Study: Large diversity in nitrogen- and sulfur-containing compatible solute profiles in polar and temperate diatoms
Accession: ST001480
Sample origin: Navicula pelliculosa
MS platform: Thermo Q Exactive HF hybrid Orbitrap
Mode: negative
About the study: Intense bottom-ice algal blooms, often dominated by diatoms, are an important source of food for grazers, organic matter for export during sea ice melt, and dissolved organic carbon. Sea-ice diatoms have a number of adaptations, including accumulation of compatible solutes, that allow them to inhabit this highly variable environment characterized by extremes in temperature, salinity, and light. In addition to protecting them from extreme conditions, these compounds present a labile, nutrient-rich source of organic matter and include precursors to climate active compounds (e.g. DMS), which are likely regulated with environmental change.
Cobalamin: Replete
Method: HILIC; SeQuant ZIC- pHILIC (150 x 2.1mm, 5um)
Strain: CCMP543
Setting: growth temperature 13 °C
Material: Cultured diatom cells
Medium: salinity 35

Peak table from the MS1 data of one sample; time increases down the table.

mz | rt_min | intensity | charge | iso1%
172.841 | 7.57 | 1.3e5 | - | -
121.028 | 7.57 | 1.3e5 | - | -
114.895 | 7.57 | 7.3e4 | - | -
60.869 | 7.58 | 3.8e5 | - | -
137.891 | 7.58 | 1.5e5 | - | -
161.045 | 7.58 | 9.3e4 | - | -
212.948 | 7.58 | 9.3e4 | - | -
314.906 | 7.58 | 8.4e4 | - | -
170.996 | 7.58 | 7.8e4 | - | -
92.024 | 7.60 | 2.9e5 | - | -
95.024 | 7.60 | 1.1e5 | - | -
107.024 | 7.60 | 1.0e5 | - | -
60.974 | 7.60 | 9.4e4 | - | -
111.019 | 7.60 | 7.4e4 | - | -
258.921 | 7.61 | 1.5e5 | - | -
221.958 | 7.61 | 9.1e4 | - | -
64.000 | 7.61 | 8.3e4 | - | -
159.905 | 7.63 | 1.2e5 | - | -
311.169 | 7.63 | 9.2e4 | - | -
155.910 | 7.65 | 5.8e5 | 1 | 16
136.877 | 7.65 | 3.7e5 | - | -
188.092 | 7.65 | 1.5e5 | - | -
227.463 | 7.65 | 1.1e5 | - | -
74.993 | 7.65 | 8.1e4 | - | -
187.097 | 7.65 | 7.3e4 | - | -
172.957 | 7.65 | 6.4e4 | - | -
60.957 | 7.66 | 1.7e5 | - | -
73.028 | 7.66 | 7.9e4 | - | -
312.909 | 7.68 | 1.7e5 | - | -
332.916 | 7.68 | 9.3e4 | - | -
99.019 | 7.68 | 8.0e4 | - | -
158.908 | 7.68 | 7.3e4 | - | -
129.031 | 7.68 | 5.9e4 | - | -
60.869 | 7.71 | 3.0e5 | - | -
61.017 | 7.71 | 2.3e5 | - | -
87.044 | 7.71 | 1.3e5 | - | -
79.956 | 7.71 | 1.0e5 | - | -
105.045 | 7.71 | 9.4e4 | - | -
61.010 | 7.72 | 1.2e5 | - | -
60.973 | 7.72 | 1.1e5 | - | -
